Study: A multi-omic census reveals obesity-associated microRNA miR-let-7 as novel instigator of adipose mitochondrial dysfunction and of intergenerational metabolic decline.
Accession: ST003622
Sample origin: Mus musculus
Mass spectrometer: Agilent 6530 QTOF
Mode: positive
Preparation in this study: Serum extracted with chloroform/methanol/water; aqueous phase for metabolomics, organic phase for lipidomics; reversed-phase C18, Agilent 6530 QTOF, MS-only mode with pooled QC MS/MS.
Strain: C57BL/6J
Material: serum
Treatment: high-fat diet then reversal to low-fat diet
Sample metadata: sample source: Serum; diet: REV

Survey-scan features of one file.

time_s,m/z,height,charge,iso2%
228,226.128,1.5e4,1,-
228,483.142,7.3e3,-,-
228,247.057,4.4e3,-,-
228,363.141,6.5e4,1,-
229,385.123,2.7e4,1,5
229,253.066,1.4e4,-,-
229,407.106,6.4e3,-,-
229,520.275,1.3e5,2,-
229,1039.539,1.4e4,1,18
229,531.265,7.5e3,2,-
229,521.779,5.6e3,-,-
230,232.154,8.3e4,1,-
230,277.126,4.9e3,-,-
231,248.096,5.8e3,-,-
233,232.155,2.8e5,1,2
234,89.507,7.1e3,-,-
235,100.076,8.2e4,1,-
235,521.225,8.1e3,2,-
236,407.168,6.6e4,1,4
236,429.150,3.3e4,1,4
236,451.131,6.7e3,1,-
236,146.117,5.9e3,-,-
236,140.068,4.4e3,1,-
237,346.148,1.5e4,1,-
237,324.165,4.8e3,1,-
237,275.110,1.2e4,-,-
237,618.310,6.1e3,1,-
237,367.150,2.2e4,1,5
237,187.088,1.2e4,1,-
237,288.193,6.7e3,-,-
239,261.132,4.4e5,1,2
239,239.150,3.4e5,1,2
239,256.176,1.6e5,1,-
239,277.105,2.6e4,1,-
240,245.100,5.4e3,-,-
241,275.111,2.1e5,1,-
241,253.129,6.0e4,1,2
241,270.155,5.5e4,1,2
241,549.212,9.0e3,-,-
241,297.093,9.0e3,-,-
241,527.590,9.0e3,3,-
241,291.084,2.4e4,1,-
241,653.636,6.3e3,3,-
241,790.882,6.2e3,2,-
241,457.218,1.3e4,1,-
241,227.079,1.3e4,1,-
241,243.054,1.1e4,-,-
241,979.946,9.2e3,2,-
241,653.630,7.7e3,3,-
241,495.160,6.7e3,1,-
241,667.196,5.0e3,1,-
241,740.357,4.9e3,2,-
242,205.098,1.7e6,1,1
242,188.071,5.9e5,1,1
242,473.176,7.2e4,1,4
242,451.194,4.5e4,1,4
242,409.187,3.9e4,1,-
242,146.060,2.8e4,1,-
242,159.091,2.3e4,-,-
242,132.081,1.7e4,-,-
242,130.065,1.1e4,1,-
242,143.072,1.1e4,-,-
242,118.068,1.1e4,1,-
242,489.148,9.4e3,1,12
242,170.060,6.5e3,-,-
242,142.065,4.4e3,-,-
242,443.238,4.4e3,-,-
242,898.920,2.4e5,2,-
242,925.879,7.5e3,2,-
243,599.616,2.3e5,3,-
243,909.909,1.4e4,2,-
243,289.090,6.9e3,1,-
243,617.590,6.0e3,3,-
244,487.156,5.3e3,1,-
244,457.758,9.6e3,2,-
244,914.504,6.7e3,1,-
244,565.933,1.4e4,3,-
244,848.394,8.5e3,2,-
245,261.144,5.6e4,1,-
245,390.172,4.9e3,1,-
245,344.212,6.5e3,2,-
245,687.414,5.7e3,1,-
246,849.344,2.7e4,2,-
246,900.315,1.2e4,2,-
246,889.321,2.0e4,2,-
246,367.150,1.6e4,-,-
247,495.220,4.3e4,1,5
247,517.202,4.0e4,1,4
247,539.183,4.3e3,-,-
247,300.202,2.4e5,1,2
247,305.157,2.3e5,1,2
247,283.176,1.1e5,1,-
247,321.131,1.7e4,1,10
247,952.487,4.4e3,1,19
247,318.169,2.0e4,3,-
247,476.748,1.1e4,2,-
248,196.097,4.7e3,-,-
249,319.137,1.7e5,1,-
249,314.181,1.2e5,1,3
249,297.155,4.2e4,1,-
